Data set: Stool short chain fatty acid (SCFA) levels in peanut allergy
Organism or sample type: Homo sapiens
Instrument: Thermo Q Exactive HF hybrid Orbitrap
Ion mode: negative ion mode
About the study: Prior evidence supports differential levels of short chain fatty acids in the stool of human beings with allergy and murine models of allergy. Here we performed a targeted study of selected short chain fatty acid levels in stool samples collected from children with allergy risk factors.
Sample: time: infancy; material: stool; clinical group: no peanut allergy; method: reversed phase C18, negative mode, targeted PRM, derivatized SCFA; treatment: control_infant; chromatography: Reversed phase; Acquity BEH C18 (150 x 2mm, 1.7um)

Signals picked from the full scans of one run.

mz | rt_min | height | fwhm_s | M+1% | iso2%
292.987 | 6.94 | 1.4e4 | 6 | - | -
388.011 | 6.94 | 1.9e4 | 4 | - | -
257.103 | 6.94 | 1.8e4 | 5 | - | -
349.079 | 6.94 | 1.7e4 | 4 | - | -
316.906 | 6.94 | 1.6e4 | 71 | - | -
305.001 | 6.94 | 1.6e4 | 6 | - | -
484.123 | 6.94 | 1.1e4 | 4 | - | -
211.091 | 6.94 | 2.6e4 | 3 | - | -
329.152 | 6.94 | 2.6e4 | 5 | - | -
285.080 | 6.94 | 2.4e4 | 3 | - | -
228.903 | 6.94 | 2.1e4 | 51 | - | -
174.914 | 6.94 | 2.0e4 | 2 | - | -
244.985 | 6.94 | 1.9e4 | 34 | - | -
176.951 | 6.94 | 1.7e4 | 7 | - | -
188.100 | 6.94 | 1.7e4 | 24 | - | -
342.948 | 6.94 | 1.6e4 | 8 | - | -
180.929 | 6.94 | 1.3e4 | 7 | - | -
296.890 | 6.95 | 1.7e4 | 2 | - | -
228.096 | 6.96 | 2.7e4 | 34 | - | -
309.041 | 6.96 | 1.4e4 | 5 | - | -
328.894 | 6.96 | 1.3e4 | 4 | - | -
309.870 | 6.96 | 1.1e4 | 46 | - | -
460.158 | 6.97 | 1.7e4 | 1 | - | -
211.097 | 6.97 | 1.4e4 | 33 | - | -
199.939 | 6.97 | 1.3e4 | 12 | - | -
154.923 | 6.97 | 1.1e4 | 6 | - | -
307.969 | 6.97 | 9.4e3 | 3 | - | -
160.915 | 6.97 | 8.6e3 | 18 | - | -
352.995 | 6.97 | 2.3e4 | 4 | - | -
433.872 | 6.97 | 1.9e4 | 3 | - | -
298.104 | 6.97 | 1.8e4 | 4 | - | -
420.841 | 6.97 | 1.5e4 | 8 | - | -
165.066 | 6.97 | 1.5e4 | 2 | - | -
294.985 | 6.97 | 1.2e4 | 4 | - | -
327.974 | 6.97 | 1.1e4 | 65 | - | -
417.153 | 6.97 | 1.0e4 | 1 | - | -
235.991 | 6.97 | 1.0e4 | 3 | - | -
172.982 | 6.97 | 1.0e4 | 3 | - | -
269.103 | 6.97 | 9.9e3 | 15 | - | -
156.915 | 6.97 | 9.4e3 | 6 | - | -
402.899 | 6.97 | 9.3e3 | 9 | - | -
159.893 | 6.97 | 8.4e3 | 25 | - | -
191.931 | 6.97 | 7.3e3 | 6 | - | -
362.903 | 6.97 | 6.1e3 | 13 | - | -
218.321 | 6.98 | 1.3e4 | 1 | - | -
390.902 | 6.98 | 1.3e4 | 2 | - | -
305.971 | 6.98 | 1.4e4 | 3 | - | -
259.014 | 6.98 | 9.1e3 | 12 | - | -
413.201 | 6.98 | 7.7e3 | 1 | - | -
330.146 | 6.98 | 7.2e3 | 4 | - | -
437.849 | 6.98 | 7.2e3 | 3 | - | -
155.045 | 6.98 | 6.5e3 | 1 | - | -
411.855 | 6.98 | 6.3e3 | 9 | - | -
180.812 | 6.98 | 5.7e3 | 6 | - | -
306.050 | 6.99 | 2.0e4 | 4 | - | -
308.959 | 6.99 | 1.4e4 | 3 | - | -
453.130 | 6.99 | 1.1e4 | 2 | - | -
210.073 | 6.99 | 1.0e4 | 3 | - | -
288.901 | 6.99 | 7.9e3 | 7 | - | -
231.124 | 6.99 | 7.8e3 | 12 | - | -
298.084 | 6.99 | 7.5e3 | 4 | - | -
224.883 | 6.99 | 7.2e3 | 63 | - | -
286.970 | 6.99 | 1.2e4 | 3 | - | -
307.890 | 6.99 | 1.1e4 | 66 | - | -
156.066 | 6.99 | 8.9e3 | 5 | - | -
254.906 | 6.99 | 8.2e3 | 41 | - | -
164.034 | 6.99 | 5.5e3 | 7 | - | -
324.882 | 6.99 | 1.2e4 | 52 | - | -
199.097 | 6.99 | 1.2e4 | 41 | - | -
180.929 | 6.99 | 9.8e3 | 6 | - | -
183.102 | 6.99 | 8.7e3 | 26 | - | -
399.920 | 6.99 | 8.6e3 | 65 | - | -
332.938 | 6.99 | 8.2e3 | 2 | - | -
198.530 | 6.99 | 8.1e3 | 1 | - | -
203.218 | 6.99 | 8.0e3 | 1 | - | -
193.050 | 6.99 | 7.4e3 | 22 | - | -
249.935 | 6.99 | 6.3e3 | 49 | - | -
352.912 | 6.99 | 5.7e3 | 3 | - | -
184.889 | 6.99 | 5.5e3 | 11 | - | -
224.913 | 7.00 | 7.8e3 | 46 | - | -
156.987 | 7.00 | 6.1e3 | 39 | - | -
243.087 | 7.00 | 6.1e3 | 9 | - | -
315.091 | 7.00 | 5.2e3 | 3 | - | -
162.912 | 7.00 | 6.6e3 | 17 | - | -
187.888 | 7.00 | 6.3e3 | 26 | - | -
169.086 | 7.00 | 5.5e3 | 33 | - | -
283.913 | 7.01 | 1.4e4 | 65 | - | -
207.877 | 7.01 | 5.2e3 | 3 | - | -
194.946 | 7.02 | 7.4e3 | 28 | - | -
365.889 | 7.02 | 7.2e3 | 8 | - | -
181.931 | 7.02 | 5.7e3 | 8 | - | -
158.892 | 7.02 | 6.5e3 | 4 | - | -
255.033 | 7.02 | 5.8e3 | 2 | - | -
235.992 | 7.03 | 7.0e3 | 2 | - | -
196.921 | 7.03 | 9.4e3 | 66 | - | -
309.856 | 7.03 | 6.0e3 | 15 | - | -
209.079 | 7.04 | 1.1e4 | 10 | - | -
171.831 | 7.04 | 5.9e3 | 2 | - | -
213.055 | 7.04 | 1.1e4 | 4 | - | -
242.057 | 7.04 | 9.6e3 | 17 | - | -
265.928 | 7.04 | 5.3e3 | 3 | - | -
249.074 | 7.05 | 1.6e4 | 24 | - | -
271.119 | 7.05 | 9.0e3 | 18 | - | -
216.918 | 7.05 | 9.3e3 | 23 | - | -
159.964 | 7.05 | 5.2e3 | 13 | - | -
241.882 | 7.06 | 1.8e4 | 67 | - | -
317.892 | 7.06 | 7.6e3 | 33 | - | -
305.918 | 7.06 | 7.6e3 | 65 | - | -
363.870 | 7.06 | 7.1e3 | 64 | - | -
201.076 | 7.06 | 6.3e3 | 18 | - | -
488.829 | 7.06 | 5.2e3 | 4 | - | -
279.955 | 7.06 | 9.3e3 | 63 | - | -
242.875 | 7.06 | 6.1e3 | 3 | - | -
468.897 | 7.06 | 5.3e3 | 3 | - | -
188.887 | 7.07 | 6.8e3 | 27 | - | -
389.892 | 7.07 | 6.3e3 | 10 | - | -
321.943 | 7.07 | 6.5e3 | 24 | - | -
367.907 | 7.07 | 6.1e3 | 14 | - | -
230.111 | 7.07 | 5.8e3 | 6 | - | -
191.930 | 7.07 | 5.2e3 | 4 | - | -
170.870 | 7.08 | 6.9e3 | 38 | - | -
209.833 | 7.08 | 1.7e4 | 64 | - | -
343.894 | 7.08 | 7.3e3 | 45 | - | -
171.831 | 7.08 | 7.1e3 | 3 | - | -
165.055 | 7.08 | 6.8e3 | 64 | - | -
225.113 | 7.08 | 5.8e3 | 7 | - | -
196.894 | 7.09 | 5.9e3 | 14 | - | -
244.960 | 7.09 | 6.9e3 | 53 | - | -
273.923 | 7.09 | 5.6e3 | 11 | - | -
204.956 | 7.09 | 5.5e3 | 2 | - | -
369.861 | 7.10 | 5.6e3 | 4 | - | -
174.998 | 7.10 | 1.1e4 | 3 | - | -
255.124 | 7.10 | 6.3e3 | 17 | - | -
210.949 | 7.11 | 6.8e3 | 62 | - | -
166.942 | 7.11 | 5.7e3 | 13 | - | -
335.150 | 7.12 | 5.4e3 | 10 | - | -
239.129 | 7.12 | 7.4e3 | 62 | - | -
462.879 | 7.12 | 5.6e3 | 7 | - | -
387.876 | 7.12 | 5.1e3 | 6 | - | -
309.880 | 7.12 | 1.6e4 | 65 | - | -
171.831 | 7.12 | 8.6e3 | 4 | - | -
377.867 | 7.12 | 6.8e3 | 20 | - | -
356.831 | 7.12 | 6.4e3 | 17 | - | -
277.015 | 7.12 | 5.9e3 | 2 | - | -
159.886 | 7.12 | 5.8e3 | 4 | - | -
241.039 | 7.13 | 2.2e4 | 3 | - | -
223.028 | 7.13 | 1.6e4 | 3 | - | -
190.014 | 7.13 | 7.9e3 | 4 | - | -
154.946 | 7.13 | 7.3e3 | 16 | - | -
191.930 | 7.13 | 6.3e3 | 3 | - | -
242.875 | 7.13 | 5.7e3 | 1 | - | -
166.926 | 7.14 | 7.6e3 | 41 | - | -
255.033 | 7.14 | 5.9e3 | 14 | - | -
282.110 | 7.14 | 8.0e3 | 3 | - | -
257.919 | 7.15 | 1.4e4 | 66 | - | -
292.909 | 7.15 | 1.1e4 | 65 | - | -
284.925 | 7.15 | 8.5e3 | 27 | - | -
201.932 | 7.15 | 6.6e3 | 64 | - | -
437.849 | 7.15 | 6.1e3 | 30 | - | -
383.154 | 7.16 | 7.4e3 | 2 | - | -
295.080 | 7.16 | 2.1e4 | 32 | - | -
345.902 | 7.16 | 5.5e3 | 8 | - | -
166.014 | 7.17 | 5.6e3 | 12 | - | -
200.940 | 7.17 | 5.7e3 | 14 | - | -
345.864 | 7.17 | 5.5e3 | 3 | - | -
219.862 | 7.17 | 7.9e3 | 60 | - | -
288.901 | 7.17 | 6.7e3 | 55 | - | -
269.085 | 7.17 | 5.2e3 | 3 | - | -
171.831 | 7.18 | 8.4e3 | 3 | - | -
191.931 | 7.18 | 6.9e3 | 4 | - | -
299.150 | 7.18 | 5.4e3 | 4 | - | -
265.928 | 7.18 | 5.1e3 | 7 | - | -
295.882 | 7.18 | 5.1e3 | 10 | - | -
468.897 | 7.19 | 6.4e3 | 6 | - | -
205.011 | 7.19 | 5.4e3 | 3 | - | -
184.889 | 7.19 | 5.2e3 | 2 | - | -
202.918 | 7.19 | 5.5e3 | 2 | - | -
444.891 | 7.19 | 5.4e3 | 3 | - | -
225.113 | 7.19 | 5.2e3 | 2 | - | -
387.115 | 7.20 | 5.2e3 | 2 | - | -
240.911 | 7.20 | 1.4e4 | 36 | - | -
180.929 | 7.20 | 7.4e3 | 9 | - | -
361.872 | 7.21 | 2.1e4 | 69 | - | -
174.914 | 7.21 | 1.5e4 | 19 | - | -
318.875 | 7.21 | 7.3e3 | 62 | - | -
204.902 | 7.21 | 6.4e3 | 18 | - | -
171.831 | 7.21 | 6.7e3 | 1 | - | -
344.126 | 7.21 | 6.3e3 | 23 | - | -
273.923 | 7.21 | 5.5e3 | 3 | - | -
187.873 | 7.22 | 9.8e3 | 63 | - | -
180.041 | 7.22 | 2.8e4 | 3 | - | -
190.014 | 7.23 | 7.8e3 | 2 | - | -
341.089 | 7.23 | 1.1e4 | 3 | - | -
225.915 | 7.23 | 7.4e3 | 27 | - | -
391.897 | 7.24 | 6.5e3 | 20 | - | -
179.902 | 7.24 | 5.5e3 | 9 | - | -
242.875 | 7.24 | 5.1e3 | 5 | - | -
219.845 | 7.24 | 5.8e3 | 12 | - | -
171.831 | 7.25 | 9.0e3 | 5 | - | -
314.874 | 7.25 | 5.9e3 | 11 | - | -
191.931 | 7.25 | 5.3e3 | 7 | - | -
153.932 | 7.25 | 5.2e3 | 9 | - | -
443.866 | 7.25 | 1.5e4 | 55 | - | -
234.158 | 7.25 | 8.0e3 | 43 | - | -
180.929 | 7.25 | 7.8e3 | 2 | - | -
172.982 | 7.26 | 6.0e3 | 14 | - | -
154.014 | 7.26 | 7.9e3 | 63 | - | -
385.939 | 7.26 | 6.1e3 | 5 | - | -
155.070 | 7.26 | 5.3e3 | 15 | - | -
396.882 | 7.26 | 5.2e3 | 5 | - | -
222.983 | 7.27 | 5.1e3 | 7 | - | -
171.019 | 7.27 | 5.4e3 | 11 | - | -
174.997 | 7.28 | 1.4e4 | 3 | - | -
320.904 | 7.28 | 9.1e3 | 64 | - | -
235.991 | 7.28 | 9.1e3 | 13 | - | -
216.928 | 7.28 | 5.4e3 | 1 | - | -
189.870 | 7.28 | 6.1e3 | 18 | - | -
333.899 | 7.29 | 9.6e3 | 63 | - | -
180.930 | 7.29 | 7.5e3 | 3 | - | -
273.923 | 7.29 | 5.5e3 | 9 | - | -
384.885 | 7.30 | 5.9e3 | 9 | - | -
204.956 | 7.30 | 5.2e3 | 21 | - | -
293.885 | 7.30 | 1.6e4 | 65 | - | -
222.886 | 7.30 | 9.6e3 | 64 | - | -
171.831 | 7.30 | 9.5e3 | 5 | - | -
167.070 | 7.30 | 5.7e3 | 4 | - | -
186.939 | 7.30 | 5.2e3 | 17 | - | -
151.039 | 7.30 | 2.0e4 | 5 | - | -
162.838 | 7.30 | 9.5e3 | 65 | - | -
369.861 | 7.30 | 6.3e3 | 15 | - | -
336.132 | 7.30 | 5.8e3 | 2 | - | -
164.895 | 7.30 | 5.3e3 | 2 | - | -
174.914 | 7.31 | 1.4e4 | 3 | - | -
235.862 | 7.31 | 8.5e3 | 3 | - | -
214.144 | 7.31 | 1.6e4 | 6 | - | -
396.105 | 7.31 | 1.2e4 | 2 | - | -
154.946 | 7.31 | 5.7e3 | 33 | - | -
464.879 | 7.31 | 5.6e3 | 11 | - | -
174.997 | 7.32 | 1.5e4 | 3 | - | -
182.064 | 7.32 | 1.2e4 | 3 | - | -
351.901 | 7.32 | 7.3e3 | 22 | - | -
365.889 | 7.32 | 6.2e3 | 26 | - | -
226.900 | 7.32 | 5.2e3 | 3 | - | -
180.929 | 7.33 | 8.9e3 | 6 | - | -
290.874 | 7.33 | 8.5e3 | 65 | - | -
468.897 | 7.33 | 7.0e3 | 4 | - | -
166.942 | 7.33 | 5.8e3 | 26 | - | -
162.912 | 7.33 | 5.7e3 | 3 | - | -
190.947 | 7.33 | 5.3e3 | 17 | - | -
255.822 | 7.33 | 1.3e4 | 62 | - | -
311.096 | 7.34 | 5.3e3 | 15 | - | -
266.078 | 7.34 | 1.6e4 | 4 | - | -
179.045 | 7.35 | 2.4e4 | 3 | - | -
234.052 | 7.35 | 5.9e3 | 2 | - | -
411.855 | 7.35 | 5.7e3 | 9 | - | -
322.068 | 7.35 | 7.5e3 | 5 | - | -
297.134 | 7.35 | 5.2e3 | 16 | - | -
174.914 | 7.35 | 1.4e4 | 6 | - | -
190.014 | 7.35 | 1.1e4 | 7 | - | -
397.130 | 7.35 | 9.1e3 | 8 | - | -
184.889 | 7.35 | 5.6e3 | 11 | - | -
296.021 | 7.36 | 7.6e3 | 2 | - | -
160.841 | 7.36 | 9.6e3 | 40 | - | -
202.918 | 7.36 | 5.4e3 | 8 | - | -
356.831 | 7.36 | 5.4e3 | 9 | - | -
257.819 | 7.37 | 1.4e4 | 62 | - | -
300.074 | 7.37 | 6.9e3 | 2 | - | -
314.874 | 7.37 | 6.4e3 | 2 | - | -
172.982 | 7.37 | 5.3e3 | 5 | - | -
420.214 | 7.37 | 1.3e4 | 3 | - | -
235.861 | 7.37 | 8.8e3 | 6 | - | -
358.861 | 7.37 | 5.2e3 | 7 | - | -
234.934 | 7.38 | 5.4e3 | 3 | - | -
171.831 | 7.38 | 8.2e3 | 3 | - | -
162.912 | 7.38 | 6.6e3 | 17 | - | -
402.056 | 7.38 | 5.5e3 | 1 | - | -
181.931 | 7.38 | 5.2e3 | 15 | - | -
392.870 | 7.39 | 5.5e3 | 22 | - | -
242.875 | 7.39 | 5.3e3 | 4 | - | -
282.954 | 7.40 | 6.5e3 | 28 | - | -
153.932 | 7.40 | 5.2e3 | 3 | - | -
336.132 | 7.41 | 7.9e3 | 2 | - | -
202.918 | 7.41 | 5.2e3 | 9 | - | -
296.144 | 7.41 | 1.0e4 | 3 | - | -
189.870 | 7.41 | 5.3e3 | 21 | - | -
462.879 | 7.41 | 5.1e3 | 17 | - | -
259.909 | 7.42 | 5.1e3 | 24 | - | -
152.034 | 7.43 | 5.1e3 | 4 | - | -
340.022 | 7.43 | 9.3e3 | 3 | - | -
306.938 | 7.44 | 5.3e3 | 4 | - | -
159.981 | 7.44 | 7.4e3 | 67 | - | -
267.887 | 7.44 | 6.2e3 | 16 | - | -
316.875 | 7.44 | 6.0e3 | 25 | - | -
168.835 | 7.45 | 8.4e3 | 61 | - | -
245.139 | 7.45 | 7.8e3 | 8 | - | -
255.033 | 7.45 | 5.4e3 | 8 | - | -
217.108 | 7.45 | 5.1e3 | 18 | - | -
358.861 | 7.45 | 5.1e3 | 8 | - | -
174.996 | 7.45 | 1.4e4 | 6 | - | -
325.901 | 7.45 | 9.6e3 | 34 | - | -
235.991 | 7.45 | 8.8e3 | 8 | - | -
172.982 | 7.45 | 5.7e3 | 23 | - | -
329.839 | 7.45 | 5.2e3 | 6 | - | -
180.929 | 7.46 | 8.4e3 | 10 | - | -
193.932 | 7.46 | 5.6e3 | 8 | - | -
453.286 | 7.46 | 1.6e4 | 2 | - | -
367.907 | 7.46 | 5.5e3 | 4 | - | -
184.889 | 7.46 | 5.2e3 | 2 | - | -
322.893 | 7.47 | 6.1e3 | 4 | - | -
407.280 | 7.47 | 5.8e3 | 2 | - | -
170.832 | 7.47 | 1.1e4 | 31 | - | -
163.039 | 7.47 | 5.1e3 | 2 | - | -
213.113 | 7.48 | 5.4e3 | 8 | - | -
398.887 | 7.48 | 5.2e3 | 3 | - | -
168.948 | 7.48 | 6.4e3 | 9 | - | -
216.898 | 7.48 | 5.7e3 | 14 | - | -
188.887 | 7.48 | 5.3e3 | 11 | - | -
384.885 | 7.48 | 5.3e3 | 9 | - | -
178.025 | 7.48 | 2.0e4 | 2 | - | -
174.914 | 7.48 | 1.4e4 | 9 | - | -
166.014 | 7.48 | 8.5e3 | 7 | - | -
299.027 | 7.49 | 5.8e3 | 2 | - | -
197.923 | 7.49 | 1.8e4 | 67 | - | -
171.831 | 7.49 | 9.0e3 | 7 | - | -
174.998 | 7.50 | 1.0e4 | 3 | - | -
156.894 | 7.50 | 1.0e4 | 68 | - | -
363.043 | 7.50 | 5.8e3 | 1 | - | -
301.934 | 7.50 | 6.2e3 | 11 | - | -
369.861 | 7.50 | 6.0e3 | 15 | - | -
196.894 | 7.50 | 5.3e3 | 19 | - | -
259.119 | 7.51 | 1.3e4 | 17 | - | -
157.086 | 7.51 | 8.7e3 | 65 | - | -
337.889 | 7.51 | 7.0e3 | 63 | - | -
235.861 | 7.51 | 9.2e3 | 9 | - | -
322.195 | 7.51 | 7.1e3 | 16 | - | -
389.180 | 7.51 | 6.7e3 | 17 | - | -
365.161 | 7.53 | 7.7e3 | 5 | - | -
345.902 | 7.53 | 6.2e3 | 21 | - | -
189.076 | 7.53 | 5.4e3 | 2 | - | -
190.014 | 7.53 | 5.3e3 | 2 | - | -
292.870 | 7.53 | 6.3e3 | 58 | - | -
282.954 | 7.53 | 5.6e3 | 15 | - | -
184.889 | 7.53 | 5.5e3 | 4 | - | -
171.831 | 7.54 | 8.3e3 | 5 | - | -
488.829 | 7.54 | 6.0e3 | 5 | - | -
191.931 | 7.54 | 5.2e3 | 3 | - | -
283.101 | 7.54 | 1.1e4 | 8 | - | -
344.162 | 7.54 | 5.2e3 | 2 | - | -
387.876 | 7.54 | 5.2e3 | 8 | - | -
382.974 | 7.55 | 1.7e4 | 4 | - | -
422.059 | 7.55 | 1.1e4 | 3 | - | -
175.060 | 7.55 | 5.2e3 | 3 | - | -
400.076 | 7.55 | 2.1e4 | 3 | - | -
384.972 | 7.55 | 1.2e4 | 3 | - | -
458.951 | 7.55 | 5.4e3 | 1 | - | -
332.089 | 7.56 | 1.2e4 | 3 | - | -
298.944 | 7.56 | 1.1e4 | 65 | - | -
182.921 | 7.56 | 9.9e3 | 18 | - | -
287.081 | 7.56 | 8.6e3 | 3 | - | -
383.983 | 7.56 | 8.1e3 | 3 | - | -
344.042 | 7.56 | 6.9e3 | 3 | - | -
384.061 | 7.56 | 5.4e3 | 2 | - | -
242.875 | 7.56 | 7.0e3 | 4 | - | -
456.954 | 7.56 | 6.3e3 | 3 | - | -
164.034 | 7.56 | 5.1e3 | 8 | - | -
267.848 | 7.57 | 1.2e4 | 64 | - | -
477.012 | 7.57 | 8.8e3 | 3 | - | -
273.923 | 7.57 | 5.9e3 | 15 | - | -
325.061 | 7.57 | 5.4e3 | 2 | - | -
313.112 | 7.57 | 8.4e3 | 15 | - | -
285.080 | 7.57 | 6.7e3 | 17 | - | -
385.980 | 7.57 | 5.9e3 | 2 | - | -
411.185 | 7.57 | 5.8e3 | 2 | - | -
232.764 | 7.57 | 5.6e3 | 4 | - | -
205.011 | 7.57 | 5.4e3 | 10 | - | -
174.996 | 7.57 | 1.4e4 | 5 | - | -
160.914 | 7.57 | 8.1e3 | 12 | - | -
288.090 | 7.57 | 7.3e3 | 1 | - | -
180.813 | 7.57 | 5.7e3 | 3 | - | -
358.861 | 7.57 | 5.4e3 | 3 | - | -
370.887 | 7.59 | 1.4e4 | 66 | - | -
180.929 | 7.59 | 7.5e3 | 7 | - | -
243.956 | 7.59 | 6.2e3 | 63 | - | -
271.119 | 7.60 | 5.3e3 | 6 | - | -
169.833 | 7.60 | 2.1e4 | 61 | - | -
237.924 | 7.60 | 6.0e3 | 7 | - | -
208.036 | 7.60 | 5.5e3 | 3 | - | -
171.831 | 7.61 | 9.7e3 | 2 | - | -
204.966 | 7.61 | 8.2e3 | 52 | - | -
245.103 | 7.61 | 6.2e3 | 41 | - | -
488.829 | 7.61 | 5.6e3 | 5 | - | -
174.997 | 7.61 | 1.3e4 | 1 | - | -
259.909 | 7.61 | 5.8e3 | 5 | - | -
204.902 | 7.62 | 5.4e3 | 5 | - | -
171.831 | 7.63 | 8.3e3 | 3 | - | -
174.914 | 7.63 | 1.4e4 | 6 | - | -
235.861 | 7.63 | 8.7e3 | 6 | - | -
207.051 | 7.63 | 6.3e3 | 9 | - | -
153.932 | 7.63 | 5.4e3 | 8 | - | -
181.931 | 7.63 | 5.3e3 | 9 | - | -
